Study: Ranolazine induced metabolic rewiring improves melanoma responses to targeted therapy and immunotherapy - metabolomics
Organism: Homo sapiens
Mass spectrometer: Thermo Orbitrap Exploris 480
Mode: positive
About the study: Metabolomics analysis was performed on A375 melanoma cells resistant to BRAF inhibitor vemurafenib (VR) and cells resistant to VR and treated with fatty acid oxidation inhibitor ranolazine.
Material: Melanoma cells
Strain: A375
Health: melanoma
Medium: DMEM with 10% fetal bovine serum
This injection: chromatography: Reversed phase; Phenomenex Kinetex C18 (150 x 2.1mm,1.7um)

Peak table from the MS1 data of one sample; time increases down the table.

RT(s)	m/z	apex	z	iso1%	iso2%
109	309.074	9.2e5	1	15	-
109	260.022	8.7e5	-	-	-
109	433.132	7.4e5	2	44	-
109	253.107	7.0e5	1	16	-
109	595.147	5.3e5	-	-	-
109	204.049	5.3e5	2	17	-
109	371.043	5.2e5	1	19	-
109	257.100	4.1e5	-	-	-
109	111.044	3.7e5	-	-	-
109	107.049	3.7e5	-	-	-
109	631.124	3.4e5	1	31	31
109	359.149	3.4e5	-	-	-
109	476.307	3.1e5	-	-	-
109	520.333	2.6e5	-	-	-
109	69.033	2.0e5	-	-	-
109	245.056	1.9e5	-	-	-
109	217.107	1.7e5	-	-	-
109	155.974	1.6e5	-	-	-
109	267.180	1.4e5	-	-	-
109	287.113	1.4e5	-	-	-
109	115.075	1.4e5	-	-	-
109	83.049	1.4e5	-	-	-
109	151.028	1.3e5	-	-	-
109	85.028	1.3e5	-	-	-
109	87.044	1.1e5	-	-	-
109	91.054	1.0e5	-	-	-
109	91.039	9.9e4	-	-	-
109	325.037	9.8e4	-	-	-
109	173.080	8.8e4	-	-	-
109	693.124	8.7e4	-	-	-
109	446.260	8.3e4	-	-	-
109	188.092	8.3e4	-	-	-
109	490.286	8.1e4	-	-	-
109	172.006	7.2e4	-	-	-
109	172.027	7.0e4	-	-	-
109	218.995	6.9e4	-	-	-
109	174.112	6.5e4	-	-	-
109	73.275	6.5e4	-	-	-
109	186.112	6.5e4	-	-	-
109	172.152	6.4e4	-	-	-
109	205.049	6.1e4	-	-	-
109	153.127	5.6e4	-	-	-
109	156.138	5.2e4	-	-	-
109	84.081	3.4e5	-	-	-
109	361.014	2.6e5	-	-	-
109	564.359	1.7e5	-	-	-
109	608.385	1.0e5	-	-	-
109	318.227	1.0e5	-	-	-
109	357.189	8.6e4	-	-	-
109	232.154	8.4e4	-	-	-
109	369.152	5.7e4	-	-	-
109	160.006	5.5e4	-	-	-
109	114.091	3.7e5	-	-	-
109	239.175	1.6e5	-	-	-
109	633.419	8.0e4	-	-	-
109	649.319	7.8e4	-	-	-
109	358.244	7.3e4	-	-	-
109	158.118	7.8e5	-	-	-
109	193.143	4.2e5	-	-	-
109	459.257	4.2e5	1	24	-
109	160.170	2.5e5	-	-	-
109	171.138	2.3e5	-	-	-
109	231.123	1.9e5	-	-	-
109	481.400	1.4e5	-	-	-
109	189.149	1.3e5	-	-	-
109	227.410	1.2e5	-	-	-
109	652.412	1.2e5	-	-	-
109	437.275	1.1e5	-	-	-
109	263.098	1.1e5	-	-	-
109	304.175	1.1e5	-	-	-
109	297.131	1.0e5	-	-	-
109	449.294	9.1e4	-	-	-
109	427.221	8.4e4	-	-	-
109	419.264	7.8e4	-	-	-
109	401.262	7.4e4	-	-	-
109	117.091	7.1e4	-	-	-
109	146.081	6.1e4	-	-	-
109	238.201	5.5e4	-	-	-
110	309.131	2.7e5	-	-	-
110	180.099	2.4e5	-	-	-
110	213.109	1.9e5	-	-	-
110	235.097	1.5e5	-	-	-
110	131.930	8.9e4	-	-	-
110	211.132	8.7e4	-	-	-
110	283.153	7.2e4	-	-	-
110	234.957	6.2e4	-	-	-
110	173.081	6.0e4	-	-	-
110	211.097	5.5e4	-	-	-
110	91.006	4.8e4	-	-	-
110	170.118	4.1e5	-	-	-
110	183.102	2.7e5	-	-	-
110	188.128	2.4e5	-	-	-
110	210.110	2.1e5	-	-	-
110	149.023	2.1e5	-	-	-
110	291.116	2.0e5	-	-	-
110	273.097	1.7e5	-	-	-
110	152.995	1.3e5	-	-	-
110	159.084	1.0e5	-	-	-
110	223.154	8.4e4	-	-	-
110	181.086	7.5e4	-	-	-
